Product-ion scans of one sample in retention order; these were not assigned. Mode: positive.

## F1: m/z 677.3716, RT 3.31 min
mass/charge, Abundance %
677.3654, 100
365.1374, 66
89.0604, 43
133.0847, 41
337.1035, 33
177.1118, 25
674.3563, 24
674.8622, 17
365.1945, 15
675.3783, 14
666.3787, 12
666.8824, 11
335.1833, 10
149.0592, 9
331.1713, 7
393.2157, 6
367.2130, 6
675.2761, 6
221.1353, 6
536.3057, 6
327.2046, 5
163.0686, 5
131.0728, 5
365.0806, 5
366.1360, 5
558.3234, 5
251.0748, 5
250.1477, 5

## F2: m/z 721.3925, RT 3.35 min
mass/charge, Abundance %
721.3939, 100
718.9055, 29
718.3854, 28
133.0863, 20
710.3951, 14
710.9133, 14
719.4202, 13
89.0583, 9
711.4055, 7
181.0502, 6
437.2360, 5
349.1952, 4
718.2031, 4
526.2969, 4
481.2605, 4
233.0739, 4
363.1763, 3
217.0968, 3
343.1058, 3
331.1734, 3
719.2814, 3
305.1631, 3
351.1777, 3
718.8047, 3
365.1476, 3
525.2843, 3
393.2073, 3
207.0524, 3

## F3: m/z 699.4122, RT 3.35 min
mass/charge, Abundance %
133.0865, 100
89.0587, 61
177.1136, 59
696.3766, 36
696.8813, 34
283.1792, 28
155.0697, 24
337.1049, 24
697.2548, 23
688.8954, 21
181.0487, 21
697.3698, 19
697.8752, 17
327.2014, 16
343.1014, 15
688.3979, 15
87.0461, 14
525.2568, 14
689.3931, 14
113.0629, 14
416.2550, 14
448.2785, 14
134.0916, 13
329.1536, 13
371.2218, 13
383.2020, 13
655.3901, 13
307.1811, 13

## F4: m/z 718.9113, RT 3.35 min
mass/charge, Abundance %
710.3945, 100
181.0496, 63
710.9033, 62
711.4077, 51
177.1104, 38
89.0614, 37
707.9325, 34
716.4455, 30
393.2057, 29
525.2932, 21
716.9445, 19
133.0886, 18
221.1395, 18
375.1862, 17
481.2655, 17
243.1202, 16
437.2426, 14
391.2110, 14
711.9012, 14
679.8777, 13
373.1728, 13
613.3353, 13
87.0431, 12
151.0710, 12
321.1245, 12
389.1985, 11
497.1252, 11
351.1458, 11

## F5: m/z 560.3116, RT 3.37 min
mass/charge, Abundance %
560.3115, 100
557.8092, 17
558.3260, 14
549.3219, 14
133.0858, 13
89.0611, 11
337.1105, 9
557.2985, 9
298.1649, 8
232.1375, 7
149.0608, 7
461.2749, 6
177.1107, 6
143.1087, 5
233.0731, 5
245.1410, 5
550.3128, 5
261.1122, 5
379.1143, 5
549.8270, 5
203.0656, 4
525.2695, 4
188.1027, 4
276.0312, 4
249.1476, 4
144.0710, 4
351.2187, 4
441.2460, 4

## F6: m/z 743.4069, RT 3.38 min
mass/charge, Abundance %
743.4052, 100
740.9139, 24
740.3939, 22
732.4135, 18
741.4229, 18
732.9192, 12
133.0845, 12
733.4188, 5
177.1129, 5
733.9186, 4
89.0583, 4
525.2860, 3
87.0443, 3
569.3145, 2
181.0521, 2
265.1633, 2
503.2768, 2
287.1520, 2
363.1768, 2
481.2639, 2
711.4135, 2
305.1513, 2
437.2293, 2
221.1365, 2
353.2029, 2
504.2081, 2
593.3066, 2
739.9833, 2

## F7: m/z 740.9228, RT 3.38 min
mass/charge, Abundance %
740.9243, 100
738.4492, 63
133.0854, 47
732.4124, 47
732.9172, 44
89.0587, 40
729.9417, 38
733.4143, 33
177.1103, 27
233.0610, 25
331.1779, 22
738.3776, 21
739.2260, 20
721.9232, 20
730.9411, 20
111.0455, 19
721.4163, 17
730.4423, 17
337.1113, 17
525.2878, 16
738.9532, 16
365.0960, 15
477.2343, 15
191.0696, 13
393.2039, 13
363.1575, 13
316.1671, 13
732.9650, 12

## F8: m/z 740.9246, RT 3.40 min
mass/charge, Abundance %
89.0592, 100
133.0858, 88
740.9222, 71
177.1131, 48
732.4200, 35
481.2598, 27
525.2982, 26
243.1260, 25
729.9343, 22
195.1179, 21
241.1327, 21
732.9168, 19
739.4062, 18
737.3201, 18
111.0414, 17
430.1886, 17
137.0926, 17
553.2828, 17
733.4203, 17
737.4416, 16
730.4333, 16
349.1837, 16
720.8206, 15
327.1946, 15
226.0763, 14
558.3354, 14
381.2221, 14
739.2896, 13

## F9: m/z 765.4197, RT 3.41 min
mass/charge, Abundance %
765.4174, 100
762.9446, 23
762.4100, 20
763.4345, 20
754.4296, 16
89.0585, 12
754.9227, 10
133.0867, 7
305.1612, 7
755.4320, 6
525.2899, 5
87.0427, 4
755.9260, 4
762.3399, 4
218.0848, 4
613.3348, 4
167.0716, 4
393.2060, 4
177.1190, 4
752.9448, 3
349.1796, 3
526.2914, 3
283.1955, 3
419.2214, 3
191.0704, 3
195.0957, 3
756.8093, 3
192.0760, 3

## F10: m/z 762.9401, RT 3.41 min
mass/charge, Abundance %
133.0856, 100
754.9243, 54
760.4583, 53
89.0594, 35
177.1139, 33
430.3315, 24
754.4186, 23
751.9590, 23
305.1543, 19
437.2330, 19
365.1357, 18
419.2178, 18
614.3498, 18
752.4458, 18
760.9662, 17
449.2075, 16
276.1530, 15
453.1709, 14
431.3359, 14
221.1433, 14
481.2736, 14
553.3411, 13
87.0419, 12
121.0702, 12
95.0488, 12
204.1493, 12
339.1461, 12
525.2906, 12

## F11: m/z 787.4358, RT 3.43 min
mass/charge, Abundance %
787.4317, 100
784.9475, 47
784.4249, 28
776.4471, 24
785.4384, 20
133.0872, 13
89.0604, 13
430.3262, 10
481.2617, 9
776.9381, 8
305.1661, 7
393.2166, 6
784.2456, 6
321.1128, 6
277.0943, 5
671.5603, 5
155.0629, 5
302.0972, 5
261.1231, 4
777.4219, 4
647.2510, 4
177.1099, 4
302.1963, 4
394.2153, 4
762.9144, 4
133.0679, 4
137.0640, 4
436.1149, 4

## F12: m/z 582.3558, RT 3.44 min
mass/charge, Abundance %
133.0879, 100
177.1140, 47
337.1042, 45
89.0605, 41
221.1384, 40
243.1452, 26
155.1012, 24
579.2962, 23
580.3079, 20
582.3607, 20
338.1047, 20
167.0741, 19
267.1569, 19
200.1302, 17
279.1608, 17
309.1663, 17
546.2818, 15
312.2142, 14
290.1746, 14
275.0624, 13
485.1340, 13
263.0797, 13
293.0714, 13
385.1840, 13
473.2495, 13
87.0326, 12
190.1182, 12
327.2234, 12

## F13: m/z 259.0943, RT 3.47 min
mass/charge, Abundance %
259.0963, 100
123.0809, 15
228.1001, 13
245.1342, 9
256.0800, 9
161.0982, 8
211.0993, 8
225.1418, 8
146.0962, 7
240.1049, 7
161.0041, 7
217.0322, 7
227.1411, 7
79.0539, 7
125.0957, 6
181.0602, 6
199.1039, 6
123.0449, 6
193.0698, 6
139.0427, 6
249.0945, 6
121.1012, 5
200.1433, 5
104.0732, 5
212.1993, 5
235.9962, 5
167.1023, 4
171.0340, 4

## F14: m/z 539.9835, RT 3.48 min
mass/charge, Abundance %
133.0856, 100
89.0610, 73
87.0448, 41
177.1126, 28
337.1042, 23
239.1526, 19
538.3157, 18
537.2839, 18
427.1732, 17
481.2642, 16
507.5007, 15
327.1938, 15
175.0975, 14
149.0612, 13
111.0431, 12
147.0437, 12
537.3582, 12
405.0672, 12
89.0451, 11
160.0640, 11
221.1365, 11
121.0995, 11
188.0648, 11
180.0978, 10
169.1190, 10
241.1349, 10
195.1164, 10
537.1864, 10

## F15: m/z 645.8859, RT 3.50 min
mass/charge, Abundance %
645.8916, 100
337.1040, 94
149.0607, 62
89.0607, 57
133.0869, 56
167.0717, 40
637.8685, 37
365.1442, 34
177.1104, 29
644.3466, 24
637.3744, 23
221.1535, 22
337.0584, 21
307.1563, 21
265.1452, 21
643.2424, 20
644.2422, 19
351.2221, 18
356.1165, 18
181.0500, 18
643.3565, 17
638.3731, 17
375.1956, 16
379.1802, 16
643.4067, 16
383.1068, 16
309.1700, 16
335.1788, 16

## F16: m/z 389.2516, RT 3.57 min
mass/charge, Abundance %
389.2496, 100
387.1931, 9
235.0959, 8
229.1535, 7
387.2293, 7
95.0860, 5
263.0693, 5
369.1315, 5
227.1587, 5
226.0543, 4
223.0728, 4
353.2335, 4
195.1065, 4
214.1328, 4
163.0411, 4
99.0445, 3
261.1626, 3
291.1046, 3
161.0941, 3
189.1193, 3
205.0289, 3
311.1293, 3
352.9871, 3
90.0910, 3
98.0281, 3
134.0989, 3
180.0777, 3
233.0743, 3

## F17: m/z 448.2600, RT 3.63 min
mass/charge, Abundance %
430.3315, 100
448.2574, 87
323.1743, 56
431.3341, 29
428.3159, 25
227.1256, 15
322.1684, 14
250.1479, 10
263.1536, 10
249.1423, 8
324.1751, 8
261.1364, 8
430.2615, 7
128.0693, 7
431.2430, 7
429.3136, 6
230.1146, 6
428.2668, 5
411.2816, 5
149.0961, 5
429.2017, 5
171.1030, 5
432.2365, 5
190.0968, 4
446.3103, 4
126.0892, 4
163.0376, 4
265.1042, 4

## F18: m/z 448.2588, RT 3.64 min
mass/charge, Abundance %
430.3315, 100
448.2607, 73
323.1744, 21
431.3324, 17
322.1635, 10
428.3168, 9
446.2359, 8
128.0684, 7
233.0812, 7
324.1823, 6
325.1871, 6
139.0735, 5
217.0497, 4
146.0959, 4
432.3416, 4
308.1484, 4
181.1067, 4
269.0735, 4
433.2189, 4
426.1422, 4
429.2181, 4
430.4052, 4
149.0571, 4
194.1309, 4
230.0494, 4
144.0780, 3
167.0630, 3
207.1091, 3

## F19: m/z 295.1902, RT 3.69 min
mass/charge, Abundance %
209.1165, 100
295.1878, 82
293.1721, 37
125.0589, 27
121.0997, 22
277.1815, 21
279.1315, 19
155.1070, 18
237.0857, 18
181.1245, 16
119.0839, 16
197.0128, 14
210.1207, 12
265.1039, 12
127.1150, 12
211.0750, 11
209.0606, 11
231.1424, 11
211.1747, 11
128.0615, 10
137.1014, 10
275.2113, 9
145.1034, 9
150.0986, 9
183.1394, 8
149.0632, 8
261.1385, 8
147.1147, 8

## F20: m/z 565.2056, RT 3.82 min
mass/charge, Abundance %
337.1018, 100
371.1518, 43
338.1101, 35
563.2876, 19
563.3503, 18
563.3185, 17
565.2085, 17
191.0748, 16
339.1252, 16
365.1427, 13
251.1704, 11
231.0520, 11
194.0524, 10
369.1306, 10
468.1828, 10
562.2940, 9
549.3243, 9
252.1658, 9
335.1731, 9
380.2014, 9
459.1818, 9
280.0799, 8
562.3777, 8
167.0754, 8
529.2814, 8
545.2803, 8
235.0652, 8
321.1667, 8

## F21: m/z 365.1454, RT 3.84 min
mass/charge, Abundance %
363.1801, 100
363.2657, 47
183.1006, 32
208.0642, 31
284.3327, 30
181.1047, 25
328.0932, 25
342.9918, 25
252.1346, 25
305.1375, 25
346.1973, 25
99.0469, 24
322.1342, 24
323.1457, 24
168.0675, 23
255.0202, 22
199.1038, 21
251.1325, 21
273.1043, 21
334.6670, 21
358.0793, 20
192.0616, 19
163.1036, 19
215.0211, 19
261.0236, 19
347.0992, 19
173.0961, 18
193.1653, 18

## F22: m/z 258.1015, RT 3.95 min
mass/charge, Abundance %
258.1019, 100
215.0222, 44
197.0116, 29
163.0757, 24
197.0824, 21
179.0012, 20
164.0778, 15
105.0339, 14
206.0877, 12
160.9906, 9
240.1326, 7
209.0667, 7
118.0936, 5
145.0719, 4
117.0899, 4
255.0553, 4
106.0363, 4
216.0265, 3
154.0764, 3
191.0581, 2
177.0642, 2
207.0607, 2
157.0517, 2
173.0495, 2
184.0024, 2
198.0173, 2
211.0238, 2
233.0323, 2

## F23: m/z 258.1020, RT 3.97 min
mass/charge, Abundance %
258.1013, 100
215.0224, 39
197.0119, 29
163.0747, 28
197.0832, 25
179.0020, 25
105.0331, 21
164.0784, 20
206.0888, 17
117.0918, 10
106.0374, 7
160.9910, 6
240.1332, 6
198.0177, 5
209.0676, 4
216.0265, 3
233.0358, 3
117.0023, 3
118.0950, 3
149.0098, 3
218.0687, 3
186.0777, 2
191.0603, 2
173.0477, 2
207.0572, 2
210.0778, 2
255.0591, 2
241.1380, 2

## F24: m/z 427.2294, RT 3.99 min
mass/charge, Abundance %
427.2273, 100
211.0890, 11
310.1125, 11
125.0970, 10
123.0452, 8
425.3177, 7
391.2156, 7
135.0459, 7
252.1000, 7
294.0576, 7
215.0266, 7
425.2127, 7
265.1869, 6
259.1467, 6
389.2242, 6
241.1510, 6
413.2532, 5
275.1368, 5
272.1110, 5
303.2362, 5
163.0798, 5
389.2618, 5
149.0729, 5
258.0971, 5
214.0629, 5
352.0518, 5
367.1516, 5
152.1067, 5

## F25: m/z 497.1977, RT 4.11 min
mass/charge, Abundance %
261.1103, 100
259.0928, 76
497.2020, 56
262.1144, 15
260.0951, 13
437.1764, 11
317.1361, 7
377.1526, 5
494.2813, 5
495.2114, 5
163.0745, 5
227.1660, 5
441.2914, 5
305.1409, 4
494.2402, 4
293.2290, 4
301.1492, 4
467.2310, 4
447.3224, 4
495.2995, 4
129.0675, 4
495.3468, 4
133.1013, 4
206.1064, 4
313.1061, 3
269.1541, 3
127.0645, 3
241.1134, 3

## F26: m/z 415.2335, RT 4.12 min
mass/charge, Abundance %
415.2358, 100
125.0954, 31
189.1111, 27
97.0997, 10
413.3138, 7
339.1133, 6
97.0661, 5
149.0604, 5
261.1864, 5
171.1050, 5
227.1263, 5
379.1615, 5
257.1975, 5
397.2267, 5
277.0831, 4
99.0437, 4
83.0870, 4
395.2191, 4
369.2334, 4
400.2533, 4
308.9838, 4
182.0995, 4
227.1621, 4
377.2770, 4
307.2004, 4
339.1612, 4
392.1258, 4
182.8200, 4

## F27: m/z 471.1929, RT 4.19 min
mass/charge, Abundance %
471.1909, 100
261.1078, 56
245.0696, 47
263.0772, 24
301.0917, 21
319.0771, 13
233.0833, 12
469.2299, 11
319.1112, 10
305.1946, 10
236.0963, 8
227.0563, 8
168.1148, 8
297.1030, 8
105.0368, 7
329.1059, 7
137.0563, 7
234.0879, 7
405.3376, 7
469.2756, 7
435.3191, 7
227.1269, 6
259.1174, 6
419.1241, 6
456.2713, 6
213.1190, 6
306.2130, 6
128.1043, 6

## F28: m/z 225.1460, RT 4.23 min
mass/charge, Abundance %
225.1468, 100
105.0313, 14
127.1120, 12
203.1138, 11
159.9665, 11
123.0787, 10
211.1110, 10
139.1113, 10
191.1074, 7
113.9641, 7
109.0701, 7
85.0617, 7
197.9809, 7
113.0608, 6
173.1028, 6
212.8187, 6
192.0886, 6
207.1606, 6
206.1226, 6
136.0772, 6
163.0889, 6
219.0638, 6
149.0532, 5
93.0663, 5
163.0191, 5
209.0354, 5
99.0468, 5
133.0987, 5

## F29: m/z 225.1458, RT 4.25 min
mass/charge, Abundance %
225.1463, 100
193.1012, 27
207.0988, 14
202.1131, 8
204.0928, 8
183.1403, 8
191.0611, 8
83.0866, 7
207.1443, 7
146.0625, 7
200.9760, 7
209.0741, 7
215.0193, 7
124.0748, 6
219.2072, 6
182.1009, 6
97.1006, 5
161.0679, 5
106.0720, 5
135.0801, 5
127.0588, 5
185.1006, 5
209.0108, 5
211.0304, 5
185.1510, 5
149.0629, 5
161.1273, 5
208.1894, 5

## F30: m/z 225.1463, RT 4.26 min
mass/charge, Abundance %
225.1461, 100
139.1154, 16
202.1034, 12
207.1337, 11
208.0343, 11
99.0461, 10
117.0712, 9
179.0077, 9
128.9883, 9
152.0262, 9
129.0895, 8
179.0841, 8
209.0827, 8
212.1203, 8
125.0753, 7
191.1360, 7
123.0668, 6
154.0888, 6
177.9736, 6
157.0133, 6
105.0091, 6
112.0370, 6
193.0951, 6
135.0801, 6
147.1184, 6
167.0816, 6
209.0193, 6
149.0587, 5

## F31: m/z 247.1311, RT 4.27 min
mass/charge, Abundance %
247.1301, 100
145.0111, 8
137.0599, 7
127.1142, 6
168.0573, 6
190.0104, 6
167.9111, 6
204.1184, 6
82.0367, 5
187.0181, 5
212.1741, 5
130.0648, 5
184.0763, 5
161.0127, 5
162.1321, 4
184.1255, 4
235.1130, 4
211.1693, 4
215.0260, 4

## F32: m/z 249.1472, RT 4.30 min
mass/charge, Abundance %
249.1452, 100
93.0710, 5
199.1085, 5
172.0495, 5
151.0680, 5
207.1385, 5
189.0491, 5
202.0925, 5
188.9253, 5
115.1036, 4
124.9878, 4
226.1016, 4
164.9119, 3
109.0615, 3
149.0932, 3
202.0129, 3
216.0179, 3
247.1349, 3

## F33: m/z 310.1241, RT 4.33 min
mass/charge, Abundance %
166.9560, 100
116.0161, 37
100.0205, 33
310.1253, 25
118.0329, 21
223.0193, 20
254.0630, 12
184.9658, 11
279.0826, 9
198.0005, 9
308.1894, 6
167.9619, 6
293.2057, 5
215.0207, 4
291.1971, 3
179.9919, 3
93.0702, 3
99.0411, 2
167.1074, 2
292.1108, 2
137.0976, 2
251.1279, 2
195.1107, 2

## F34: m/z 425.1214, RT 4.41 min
mass/charge, Abundance %
425.1253, 100
130.0636, 32
293.1830, 19
384.2462, 16
423.2382, 16
161.0187, 15
387.2158, 14
181.1015, 14
163.0782, 13
407.0883, 13
422.2895, 13
288.0781, 12
311.0254, 11
155.1077, 11
210.1410, 11
374.2411, 11
212.0917, 10
244.0982, 10
275.1324, 10
294.9907, 10
260.9917, 10
304.0854, 10
329.1006, 10
382.2529, 10
177.0556, 9
180.9906, 9
369.8791, 9
84.0451, 9

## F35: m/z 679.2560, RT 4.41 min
mass/charge, Abundance %
365.1361, 100
337.1053, 48
366.1436, 11
338.1094, 10
365.2082, 5
367.1368, 4
367.2130, 3
469.1854, 3
676.3917, 3
368.1506, 3
337.0558, 3
353.2260, 3
457.8035, 3
344.7044, 3
351.2156, 3
155.1102, 2
226.9055, 2
596.1862, 2
140.0737, 2
225.1040, 2
349.3882, 2
133.0915, 2
241.1290, 2
178.9988, 2
215.0915, 2
382.1227, 2
310.0714, 2
463.2389, 2

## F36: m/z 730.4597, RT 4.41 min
mass/charge, Abundance %
730.4542, 100
605.3683, 29
337.1041, 28
480.2793, 20
457.6859, 18
407.2530, 18
310.2584, 16
295.1923, 15
606.3735, 14
396.9882, 13
437.7985, 13
607.3841, 13
395.9755, 12
507.9382, 12
421.2226, 12
625.7900, 12
299.1687, 12
467.1955, 12
387.2234, 11
419.2722, 11
468.2650, 11
478.2719, 11
133.0878, 11
145.0878, 11
207.1152, 11
385.3083, 11
434.1503, 11
728.4598, 11

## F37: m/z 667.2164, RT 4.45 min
mass/charge, Abundance %
353.0996, 100
337.1059, 55
354.1040, 17
338.1071, 10
355.1034, 4
665.3546, 2

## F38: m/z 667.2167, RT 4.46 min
mass/charge, Abundance %
353.1000, 100
337.1044, 63
354.1018, 26
338.1078, 6
355.1105, 3
337.0318, 2
353.0336, 2

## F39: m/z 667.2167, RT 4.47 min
mass/charge, Abundance %
353.1003, 100
337.1047, 69
354.1021, 18
338.1076, 12
665.3464, 5
349.1574, 4
665.4055, 4
355.1070, 3
561.5887, 3
351.2061, 3
339.1020, 3
236.1307, 3
260.1570, 3
349.1922, 3
353.2336, 3
664.3416, 3
455.2239, 3
335.1874, 3
343.2212, 3
497.4112, 3
143.1153, 3
179.0713, 3
353.1605, 3
355.1557, 3
311.1601, 2
147.0622, 2
368.0923, 2
195.0897, 2

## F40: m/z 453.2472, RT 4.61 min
mass/charge, Abundance %
453.2535, 100
451.2680, 29
233.0770, 24
417.3375, 24
149.0592, 20
399.3289, 20
400.3242, 18
451.1763, 16
240.1039, 13
259.1136, 12
183.1160, 12
133.0623, 12
155.0647, 11
161.0753, 11
397.3060, 11
178.1019, 10
205.0851, 9
211.1411, 9
271.1071, 9
261.0944, 9
289.1036, 9
369.2014, 9
123.0815, 9
83.0873, 9
133.0959, 9
411.2573, 9
169.1179, 8
215.0208, 8

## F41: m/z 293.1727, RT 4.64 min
mass/charge, Abundance %
293.1700, 100
123.0407, 28
139.0371, 20
105.0331, 17
138.1253, 17
177.0903, 17
93.0727, 16
110.0686, 14
93.0262, 14
181.1669, 13
145.1035, 13
95.0858, 12
235.1263, 12
291.1301, 11
121.1062, 11
256.1184, 11
191.1405, 11
220.0021, 11
273.1447, 11
151.1035, 10
141.0434, 10
165.0561, 10
197.0115, 10
151.1236, 9
189.1176, 9
201.1659, 9
225.1146, 9
259.9687, 9

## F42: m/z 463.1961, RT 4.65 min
mass/charge, Abundance %
463.1964, 100
461.2508, 8
461.2157, 8
461.3309, 5
445.2684, 4
347.1010, 4
318.1872, 4
128.8528, 4
422.2503, 4
265.0568, 3
218.0884, 3
227.1302, 3
91.0611, 3
133.0733, 3
343.2392, 3
159.1207, 3
163.0685, 3
460.2866, 3
292.1308, 3
323.1519, 3
151.0861, 3
347.3513, 3
95.0530, 3
217.1420, 3
243.0714, 3
253.1407, 3
279.0766, 3
348.1202, 3

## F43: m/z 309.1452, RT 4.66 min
mass/charge, Abundance %
236.1298, 100
95.0474, 93
307.1871, 93
99.0799, 89
195.1003, 87
137.0562, 85
147.0481, 85
189.1097, 85
125.0991, 84
95.0881, 72
235.0715, 71
272.1793, 67
163.1094, 66
221.0959, 64
237.1161, 64
277.1281, 64
289.1779, 62
162.0697, 61
217.1531, 57
263.1590, 57
187.1125, 56
154.1334, 54
267.1017, 54
167.0889, 52
208.1034, 52
307.1526, 52
179.0843, 51
161.0609, 49

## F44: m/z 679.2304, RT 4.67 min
mass/charge, Abundance %
365.1355, 100
337.1049, 65
366.1389, 39
338.1066, 13
677.3563, 6
367.1339, 5
363.2191, 5
367.1718, 5
365.2007, 4
677.3183, 4
174.1006, 4
364.2053, 4
365.0654, 4
339.1158, 4
431.2392, 4
125.0960, 3
398.2388, 3
411.2266, 3
152.0705, 3
279.1757, 3
421.0403, 3
301.1772, 3
395.7115, 3
454.7416, 3
463.0062, 3
185.0485, 3
209.0949, 3
321.2113, 3

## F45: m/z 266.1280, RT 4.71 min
mass/charge, Abundance %
210.0640, 100
154.0017, 85
238.0930, 85
182.0349, 73
89.0250, 59
207.0762, 56
215.0213, 50
182.9864, 48
95.0826, 44
118.0118, 44
145.0867, 42
181.0908, 42
247.0584, 41
215.0578, 40
249.1534, 39
172.0112, 38
190.9695, 38
202.0350, 38
146.0922, 36
174.0902, 36
163.0745, 35
251.1706, 35
261.2327, 34
107.0883, 33
181.0732, 33
163.0105, 32
239.0938, 32
219.0495, 31

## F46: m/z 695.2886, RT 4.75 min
mass/charge, Abundance %
695.2938, 100
253.1557, 21
635.2606, 20
636.2726, 15
365.1415, 13
693.3811, 12
337.0936, 10
441.2437, 8
575.2482, 8
515.2253, 7
543.1499, 7
125.0954, 7
338.1081, 7
145.0639, 7
277.2245, 7
355.2533, 6
383.1952, 6
570.6743, 6
242.1277, 6
427.2378, 6
592.7357, 6
335.2174, 6
461.2433, 6
517.2490, 6
147.1202, 6
351.1772, 6
366.1441, 6
391.2999, 6

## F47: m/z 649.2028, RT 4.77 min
mass/charge, Abundance %
337.1060, 100
338.1076, 13
335.0872, 11
338.0636, 3
189.1164, 2
336.0894, 2
339.1183, 2
287.1628, 2
335.2252, 2

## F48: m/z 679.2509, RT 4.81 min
mass/charge, Abundance %
365.1363, 100
337.1049, 49
366.1388, 19
338.0998, 6
366.2117, 3
165.0920, 3
677.3962, 3
677.4830, 3
163.0774, 3
335.2305, 3
383.2123, 3
219.0679, 3
350.2003, 3
337.0549, 3
367.1359, 3
297.2522, 3
336.9825, 3
225.0719, 2
290.2196, 2
307.2214, 2
324.1607, 2
339.0662, 2

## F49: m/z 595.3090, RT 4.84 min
mass/charge, Abundance %
595.3072, 100
593.3249, 18
337.1019, 11
279.1580, 11
592.4219, 10
281.1756, 8
478.3484, 8
193.1266, 7
435.1868, 7
117.0897, 6
336.1542, 6
549.2785, 6
592.9656, 6
277.1760, 6
593.4151, 6
481.1389, 6
409.2113, 5
545.3638, 5
166.0927, 5
247.2152, 5
307.0913, 5
377.2006, 5
533.6479, 5
353.0836, 5
407.1932, 5
592.3765, 5
326.1410, 5
461.3849, 5

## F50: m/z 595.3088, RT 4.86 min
mass/charge, Abundance %
595.3079, 100
593.3300, 42
307.0962, 23
175.1353, 20
337.1117, 20
593.4083, 18
233.0738, 17
279.1598, 16
592.4053, 14
265.1429, 13
174.8101, 13
476.2825, 12
592.3478, 12
215.0231, 12
553.1884, 12
227.1279, 11
280.1605, 11
293.1663, 11
309.1941, 11
349.1369, 11
115.0732, 11
179.1137, 10
251.0815, 10
356.2855, 10
455.7430, 10
417.3282, 10
291.1823, 10
315.1009, 10

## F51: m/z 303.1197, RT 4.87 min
mass/charge, Abundance %
303.1193, 100
149.0599, 17
264.1538, 14
285.2735, 12
290.1628, 10
284.8378, 9
194.0879, 8
263.0848, 8
265.2150, 8
93.0715, 8
111.0459, 8
158.0293, 8
145.0878, 7
228.1266, 7
288.1348, 7
301.1385, 7
212.2440, 7
255.2127, 7
180.0965, 7
163.1212, 6
213.1471, 6
230.0657, 6
249.1823, 6
260.1906, 6
131.0831, 6
132.9997, 6
184.0716, 6
203.1587, 6

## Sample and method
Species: Homo sapiens
MS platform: maXis
Preparation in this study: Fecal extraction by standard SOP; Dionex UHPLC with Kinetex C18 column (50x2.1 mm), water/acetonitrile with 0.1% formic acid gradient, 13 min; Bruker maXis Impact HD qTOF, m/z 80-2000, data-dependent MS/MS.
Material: feces
Dataset: Danone fermentation study
